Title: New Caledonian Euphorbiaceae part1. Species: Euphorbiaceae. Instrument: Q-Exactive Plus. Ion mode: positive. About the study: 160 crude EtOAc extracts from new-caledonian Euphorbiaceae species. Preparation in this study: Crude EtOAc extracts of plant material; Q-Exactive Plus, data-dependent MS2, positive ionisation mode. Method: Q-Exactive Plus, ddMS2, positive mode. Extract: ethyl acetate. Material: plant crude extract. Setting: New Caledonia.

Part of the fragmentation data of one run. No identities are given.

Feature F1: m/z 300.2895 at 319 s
57.0342 4
57.0706 17
58.0658 34
71.0860 11
85.1016 8
104.0709 60
161.1328 7
162.1356 4
282.2782 4
300.2896 100

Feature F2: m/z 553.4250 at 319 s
67.0549 51
69.0705 51
81.0704 98
95.0860 100
107.0859 52
119.0856 50
145.1013 62
159.1168 63
171.1169 64
185.1324 55

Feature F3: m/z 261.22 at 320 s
81.0704 54
93.0702 75
95.0859 85
107.0857 88
109.1014 61
121.1013 75
133.1011 49
135.1169 58
243.2109 100
261.2213 87

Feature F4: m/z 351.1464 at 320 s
131.0003 30
169.0159 30
174.9902 76
177.0211 29
185.0110 52
189.0060 100
199.0265 37
203.0215 30
209.0111 22
215.0212 25

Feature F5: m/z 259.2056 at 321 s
105.0703 42
119.0859 55
131.0857 40
133.1014 58
145.1013 60
147.1170 53
159.1170 100
173.1327 64
185.1327 44
259.2060 40

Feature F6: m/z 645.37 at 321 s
174.9903 57
185.0109 46
189.0058 100
191.0368 23
199.0265 38
203.0214 51
211.0265 25
215.0214 31
263.0580 25
333.1365 72

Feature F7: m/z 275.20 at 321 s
81.0705 51
91.0547 59
93.0704 48
105.0704 90
107.0860 42
119.0858 72
121.1014 36
133.1014 100
147.1171 67
275.2009 81

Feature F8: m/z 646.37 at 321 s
174.9901 51
185.0106 50
189.0055 100
191.0000 25
199.0263 42
203.0209 44
215.0201 29
263.0583 28
333.1373 56
335.1301 23

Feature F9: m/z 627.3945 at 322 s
126.1025 3
189.0055 4
203.0209 2
315.1627 76
316.1660 9
333.1735 100
334.1767 12
351.1840 21
352.1876 2
356.1892 3

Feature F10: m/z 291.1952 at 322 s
55.0549 53
67.0548 60
79.0547 62
81.0704 94
91.0546 86
97.1015 52
119.0857 100
131.0856 53
145.1012 50
147.0803 87

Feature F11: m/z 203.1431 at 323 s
84.9602 7
105.0702 17
119.0492 9
119.0857 9
143.0855 91
144.0892 7
157.1012 28
159.1168 17
185.1325 34
203.1431 100

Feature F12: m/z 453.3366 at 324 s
95.0858 78
107.0858 85
119.0857 73
121.1013 77
133.1013 70
145.1011 50
159.1166 64
187.1481 71
189.1637 90
201.1635 100

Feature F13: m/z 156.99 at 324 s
74.9380 29
78.9975 3
92.9484 11
97.0079 8
106.9922 18
110.0714 2
115.9642 100
125.0025 28
133.9746 24

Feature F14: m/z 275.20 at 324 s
81.0703 31
91.0545 44
95.0858 23
105.0701 71
119.0855 48
131.0854 27
133.1010 100
145.1009 26
147.1166 57
275.2001 84

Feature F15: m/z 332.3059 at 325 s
60.0563 100
69.0704 31
72.0562 10
81.0703 53
95.0858 12
137.1324 5
196.1807 23
332.3056 9

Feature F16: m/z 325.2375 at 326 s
60.0563 32
71.0862 36
81.0704 44
93.0703 27
95.0860 31
99.0808 28
109.0652 24
165.1274 100
261.2209 31
307.2277 26

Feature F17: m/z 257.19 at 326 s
131.0856 57
143.0855 26
145.1012 100
157.1011 31
159.1169 53
171.1168 27
183.1168 26
185.1326 53
239.1794 29
257.1900 57

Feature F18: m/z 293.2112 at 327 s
57.0343 29
79.0548 32
81.0705 51
93.0704 37
95.0860 32
105.0702 28
107.0859 40
119.0859 35
121.1015 28
219.1747 100

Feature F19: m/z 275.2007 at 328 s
81.0705 36
91.0547 50
95.0860 29
105.0703 82
119.0858 85
133.1013 100
147.1170 77
159.1170 30
219.1746 43
275.2008 91

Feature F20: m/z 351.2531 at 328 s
67.0550 10
71.0862 17
81.0705 13
93.0703 12
95.0860 11
99.0809 10
107.0859 11
179.1432 9
333.2429 30
351.2534 100

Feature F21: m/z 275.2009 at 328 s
79.0548 57
81.0704 60
93.0703 100
105.0702 82
107.0858 74
119.0857 77
121.1014 66
133.1012 93
135.1169 59
147.1168 62

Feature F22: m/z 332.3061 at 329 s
60.0563 100
69.0705 32
72.0562 10
74.0606 8
81.0704 51
82.0737 2
95.0859 10
137.1324 5
196.1808 23
332.3058 9

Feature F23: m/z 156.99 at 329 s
74.9381 29
78.9976 3
92.9485 9
97.0080 7
106.9923 16
115.9643 100
125.0027 26
133.9747 24

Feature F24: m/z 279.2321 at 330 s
67.0548 78
69.0705 21
81.0704 100
93.0702 32
95.0859 95
107.0857 23
109.1014 49
121.1012 22
123.1169 21
149.0233 23

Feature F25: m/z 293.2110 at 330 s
57.0342 31
67.0549 29
81.0703 58
91.0547 25
93.0702 40
95.0859 39
107.0858 33
119.0856 29
133.1010 25
219.1741 100

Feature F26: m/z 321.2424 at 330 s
67.0548 73
69.0704 39
79.0547 50
81.0703 100
93.0702 74
95.0858 80
107.0858 56
109.1014 44
121.1013 73
135.1168 49

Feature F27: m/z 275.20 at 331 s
81.0703 38
91.0546 51
93.0702 33
105.0701 83
107.0857 33
119.0856 74
133.1012 100
145.1010 32
147.1167 77
275.2003 89

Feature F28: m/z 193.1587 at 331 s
69.0704 54
71.0497 36
95.0858 36
107.0857 40
109.0650 79
119.0856 38
123.1168 46
135.1168 65
175.1480 74
193.1586 100

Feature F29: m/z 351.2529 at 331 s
67.0548 26
69.0704 21
71.0861 100
81.0703 44
93.0702 35
95.0858 27
99.0807 52
107.0857 32
121.1012 26
207.1742 19

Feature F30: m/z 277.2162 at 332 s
67.0548 27
69.0704 20
79.0547 52
81.0703 38
93.0702 100
95.0858 29
107.0857 63
121.1012 63
135.1167 63
149.1323 26

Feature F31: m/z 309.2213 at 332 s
81.0704 38
93.0702 57
95.0495 41
105.0700 48
107.0858 38
119.0856 53
121.1012 100
133.1011 40
145.1010 48
159.1166 39

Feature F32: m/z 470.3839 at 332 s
60.0450 100
67.0547 7
69.0704 7
81.0703 11
95.0858 12
109.1013 8
198.1487 19
216.1592 48
280.2632 20
298.2735 12

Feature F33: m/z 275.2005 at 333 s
67.0548 57
79.0547 69
81.0703 50
93.0702 75
105.0701 68
107.0857 80
119.0856 66
133.1011 75
147.1167 54
149.0960 100

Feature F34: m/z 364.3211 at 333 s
55.0549 41
67.0548 82
69.0704 51
79.0547 53
81.0703 100
93.0703 86
95.0859 81
107.0858 62
121.1013 48
305.2473 89

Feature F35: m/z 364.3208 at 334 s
55.0549 43
67.0548 83
69.0704 45
79.0547 52
81.0703 100
93.0702 83
95.0858 80
107.0857 61
121.1012 45
305.2470 62

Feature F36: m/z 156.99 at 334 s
74.9380 29
78.9975 2
92.9484 10
97.0079 6
106.9922 14
115.9642 100
125.0025 21
133.9746 23

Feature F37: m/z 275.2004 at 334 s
67.0548 49
79.0547 51
91.0546 43
105.0702 69
107.0857 56
119.0857 80
133.1011 88
147.1167 68
149.0960 100
275.2004 85

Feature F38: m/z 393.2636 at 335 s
81.0704 51
93.0703 67
105.0701 54
107.0857 50
117.0547 100
119.0856 73
133.1011 72
147.1167 89
161.1323 61
259.2054 91

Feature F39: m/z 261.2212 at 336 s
79.0546 51
81.0703 78
93.0702 100
95.0858 70
107.0858 80
121.1013 93
135.1168 70
149.1324 61
243.2103 50
261.2207 68

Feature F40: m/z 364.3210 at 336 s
67.0548 84
69.0705 47
79.0547 55
81.0703 100
93.0702 94
95.0859 82
107.0857 60
109.1014 44
121.1013 46
305.2473 94

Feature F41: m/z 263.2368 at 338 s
67.0548 59
81.0703 100
83.0860 22
93.0702 22
95.0858 98
109.1013 63
121.1012 24
123.1169 25
245.2261 22
263.2366 24

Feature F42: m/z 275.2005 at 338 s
67.0548 30
79.0547 35
81.0703 32
91.0546 45
93.0702 38
105.0701 81
119.0856 74
133.1011 99
147.1166 70
275.2003 100

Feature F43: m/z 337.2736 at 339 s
55.0549 25
57.0342 29
67.0549 62
69.0705 56
81.0704 100
83.0861 37
93.0703 26
95.0859 100
109.1014 55
123.1169 24

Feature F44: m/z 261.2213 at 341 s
67.0549 57
79.0548 59
81.0704 76
93.0704 100
95.0860 68
107.0859 88
121.1014 83
135.1169 77
243.2108 89
261.2213 78

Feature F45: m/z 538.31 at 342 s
58.0657 2
115.0369 2
126.1030 2
185.0419 4
259.0792 2
375.2510 1
538.3068 100

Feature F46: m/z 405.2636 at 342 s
67.0549 72
81.0704 100
93.0703 79
95.0859 85
107.0858 61
121.1014 59
131.0856 66
133.1011 67
145.1012 66
159.1167 60

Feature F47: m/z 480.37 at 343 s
58.0659 13
84.0814 3
126.1029 100
127.1066 32

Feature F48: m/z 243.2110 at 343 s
121.1015 25
131.0858 23
133.1015 25
145.1014 28
147.1170 34
159.1171 25
161.1327 42
173.1328 35
187.1484 24
243.2111 100

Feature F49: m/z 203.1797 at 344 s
81.0705 46
95.0860 38
105.0703 30
107.0859 17
109.1015 25
119.0858 21
133.1013 28
147.1169 100
161.1326 19
203.1796 75

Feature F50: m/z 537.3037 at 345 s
126.1028 1
184.1072 1
185.0426 4
291.3513 1
297.1064 1
301.2026 1
537.3029 100

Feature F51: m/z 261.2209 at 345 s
79.0546 47
81.0703 63
93.0701 100
95.0858 51
107.0856 78
121.1011 85
135.1167 70
149.1322 64
243.2103 55
261.2209 65

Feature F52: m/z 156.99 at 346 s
74.9380 29
92.9484 10
97.0079 5
106.9922 10
115.9642 100
125.0025 16
133.9746 23

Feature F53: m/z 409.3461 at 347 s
95.0858 65
107.0857 51
109.1013 42
121.1012 41
149.1323 58
163.1479 38
177.1635 68
203.1792 100
205.1584 58
409.3426 70

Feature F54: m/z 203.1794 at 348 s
81.0703 28
95.0858 46
105.0701 63
107.0857 25
109.1013 46
119.0856 37
133.1011 61
147.1167 100
161.1323 34
203.1792 95

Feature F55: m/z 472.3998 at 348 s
60.0450 100
64.0493 9
81.0704 8
95.0858 15
109.1012 7
198.1487 21
203.1794 11
216.1592 51
282.2787 31
300.2894 18

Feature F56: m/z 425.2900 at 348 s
67.0548 53
69.0341 100
81.0704 76
83.0496 50
93.0703 48
95.0859 74
109.1014 50
121.1013 53
129.0546 53
135.1168 42

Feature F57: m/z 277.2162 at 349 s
67.0548 30
79.0547 49
81.0703 52
93.0702 100
95.0859 45
107.0858 67
121.1013 64
135.1168 79
149.1324 26
277.2162 33

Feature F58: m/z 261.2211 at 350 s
67.0549 50
79.0547 60
81.0704 72
93.0703 100
95.0859 68
107.0858 83
121.1014 80
135.1168 61
149.1324 32
261.2212 44

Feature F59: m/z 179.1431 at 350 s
67.0549 86
79.0548 60
81.0704 100
83.0496 36
91.0546 47
93.0703 48
95.0859 85
97.0652 42
119.0857 45
179.1430 78

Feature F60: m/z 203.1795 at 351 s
81.0704 33
95.0859 51
105.0701 38
107.0858 28
109.1014 42
119.0857 33
121.1013 27
133.1012 40
147.1167 93
203.1794 100

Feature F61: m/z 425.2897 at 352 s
67.0547 60
69.0340 100
81.0703 85
83.0495 52
93.0702 51
95.0858 83
107.0857 46
109.1013 43
121.1012 60
135.1167 53

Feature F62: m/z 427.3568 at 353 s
81.0703 55
95.0858 100
107.0857 65
109.1012 69
119.0855 37
121.1012 61
133.1012 37
135.1167 43
175.1479 45
203.1790 45

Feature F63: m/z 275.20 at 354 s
81.0703 11
93.0702 13
105.0701 20
111.0805 32
119.0855 18
133.1010 24
135.0803 15
147.1165 18
191.1428 100
275.2001 20

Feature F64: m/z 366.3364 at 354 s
55.0548 15
67.0547 50
69.0704 34
81.0702 72
83.0859 21
95.0858 70
109.1012 29
123.1167 13
307.2625 100
308.2661 17

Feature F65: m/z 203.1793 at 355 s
81.0703 47
95.0858 60
105.0700 46
107.0856 30
109.1013 76
119.0855 38
133.1010 44
147.1166 88
161.1322 23
203.1791 100

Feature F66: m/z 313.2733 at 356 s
57.0341 29
57.0705 100
67.0547 15
69.0704 17
71.0860 78
81.0702 23
83.0859 21
85.1015 48
95.0858 37
109.1013 17

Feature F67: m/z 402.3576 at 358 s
57.0704 3
110.0715 5
142.0974 38
283.2628 100
284.2663 15

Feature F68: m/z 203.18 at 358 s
81.0703 56
95.0858 36
105.0701 29
109.1013 32
119.0856 34
121.1012 18
133.1011 30
147.1167 100
161.1323 21
203.1792 62

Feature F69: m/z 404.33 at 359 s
67.0548 3
81.0702 3
84.0813 3
95.0856 3
126.1024 5
142.0973 100
143.1011 7
283.2626 11
284.2662 32
285.2690 6

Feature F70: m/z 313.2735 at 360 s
57.0341 29
57.0705 100
67.0548 15
69.0704 17
71.0860 67
81.0703 20
83.0859 19
85.1016 42
95.0858 35
109.1014 16

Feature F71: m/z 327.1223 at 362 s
311.0910 2
312.0987 25
313.1020 3
327.1222 100

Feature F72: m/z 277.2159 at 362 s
67.0548 38
69.0704 36
79.0547 50
81.0703 56
93.0702 100
95.0858 35
107.0857 58
121.1013 35
137.0596 87
277.2159 45

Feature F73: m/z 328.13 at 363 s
284.1039 1
311.0911 3
312.0988 60
313.1022 24
314.1045 3
328.1257 100

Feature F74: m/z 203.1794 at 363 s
81.0703 41
95.0859 68
105.0701 27
107.0858 45
109.1014 63
119.0856 26
133.1011 24
147.1167 66
161.1324 22
203.1794 100

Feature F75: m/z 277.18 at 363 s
67.0548 25
69.0705 25
79.0547 37
81.0704 42
93.0702 72
95.0859 25
107.0857 41
121.1013 29
135.1168 27
137.0596 100

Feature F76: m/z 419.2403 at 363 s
81.0702 4
84.0811 4
95.0857 4
126.1026 9
137.0595 16
279.1565 5
317.1721 100
318.1758 15
335.1834 6
397.0569 4

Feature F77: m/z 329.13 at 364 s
285.1064 2
312.0963 10
313.1024 97
314.1049 25
315.1078 2
329.1283 100

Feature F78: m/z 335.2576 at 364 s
69.0705 10
71.0861 10
81.0704 12
95.0859 10
107.0859 7
109.0650 22
165.1273 100
166.1306 9
317.2475 11
335.2578 8

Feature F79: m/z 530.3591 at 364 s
67.0548 4
81.0703 4
93.0703 5
126.1026 4
178.0974 49
208.1080 100
209.1113 7
220.1080 23
238.1185 97
239.1218 8

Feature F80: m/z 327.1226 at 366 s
311.0909 2
312.0987 26
313.1020 3
327.1222 100

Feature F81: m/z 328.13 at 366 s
311.0903 3
312.0986 63
313.1020 25
314.1042 2
328.1255 100

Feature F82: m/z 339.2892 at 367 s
55.0549 54
57.0341 39
57.0705 44
67.0547 45
69.0704 100
81.0703 63
83.0859 88
95.0858 65
97.1014 52
121.1011 37

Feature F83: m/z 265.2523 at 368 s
55.0549 36
67.0548 50
69.0704 100
81.0703 79
83.0860 91
95.0858 90
97.1015 72
109.1014 51
121.1012 92
135.1167 63

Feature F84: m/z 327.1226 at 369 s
57.0704 1
81.0702 1
93.0368 1
93.0703 1
95.0858 1
311.0908 2
312.0987 27
313.1021 4
327.1223 100

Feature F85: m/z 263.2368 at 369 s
67.0547 67
81.0703 100
93.0701 23
95.0858 96
109.1013 61
121.1012 25
123.1168 29
133.1011 21
245.2262 22
263.2362 23

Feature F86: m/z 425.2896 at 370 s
67.0548 60
69.0705 40
81.0338 40
81.0703 96
93.0702 52
95.0859 100
107.0858 54
109.1013 59
121.1012 56
133.1010 41

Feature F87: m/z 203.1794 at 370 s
81.0703 17
95.0858 52
105.0701 21
107.0857 31
109.1013 39
119.0856 20
133.1011 22
147.1167 44
161.1323 18
203.1792 100

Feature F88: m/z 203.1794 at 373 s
81.0703 21
95.0858 50
105.0701 22
107.0857 31
109.1013 39
119.0856 22
121.1012 18
133.1010 26
147.1166 47
203.1792 100

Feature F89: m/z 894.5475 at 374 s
352.2385 15
380.2327 100
381.2358 14
398.2434 7
444.2849 7
454.2693 11
472.2802 34
473.2845 7
542.2856 6
732.4952 10

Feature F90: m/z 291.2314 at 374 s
67.0547 30
79.0546 50
81.0702 52
93.0701 100
95.0857 45
107.0856 78
109.1012 24
121.1010 72
135.1165 90
149.1321 52

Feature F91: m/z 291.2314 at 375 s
67.0547 34
69.0704 19
79.0546 59
81.0702 50
93.0701 100
95.0857 41
107.0856 79
121.1011 63
135.1165 83
149.1321 50

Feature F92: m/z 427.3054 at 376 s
67.0548 52
69.0340 100
81.0339 22
81.0703 72
83.0496 50
85.0288 23
95.0858 71
109.1013 35
111.0442 32
129.0546 50

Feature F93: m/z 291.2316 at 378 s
67.0547 33
79.0547 51
81.0703 51
93.0702 100
95.0857 39
107.0857 72
109.1012 20
121.1011 73
135.1166 80
149.1323 47

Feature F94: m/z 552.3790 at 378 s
84.0811 4
138.0912 10
152.0815 3
208.1077 13
240.1339 8
246.1596 6
274.1544 13
292.1650 100
293.1679 12
552.3789 60

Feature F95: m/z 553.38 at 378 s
84.0812 4
138.0913 11
184.1081 11
208.1079 13
240.1340 9
246.1599 6
274.1548 14
292.1653 100
293.1685 30
553.3828 36

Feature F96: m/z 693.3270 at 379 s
283.0598 42
295.0599 13
309.0752 18
313.0703 100
314.0736 12
323.0909 25
333.0751 11
337.0704 33
361.0703 19
379.0809 42

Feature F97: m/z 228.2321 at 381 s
57.0705 8
71.0860 4
74.0605 5
81.0701 2
88.0760 19
95.0859 3
102.0915 11
109.1016 2
116.1070 3
228.2318 100

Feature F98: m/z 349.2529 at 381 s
93.0701 94
95.0858 65
105.0700 73
107.0856 74
119.0855 100
121.1012 100
131.0853 57
133.1011 75
145.1009 91
248.2004 90

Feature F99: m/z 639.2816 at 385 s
126.1025 11
491.2062 6
492.2126 8
493.2223 13
521.2548 17
579.2596 100
580.2643 30
581.2737 10
607.2574 6
639.2815 37

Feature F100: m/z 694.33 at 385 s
271.0596 66
272.0626 15
283.0595 40
295.0596 24
313.0700 100
314.0735 24
337.0702 23
379.0812 13
397.0913 21
415.1020 14
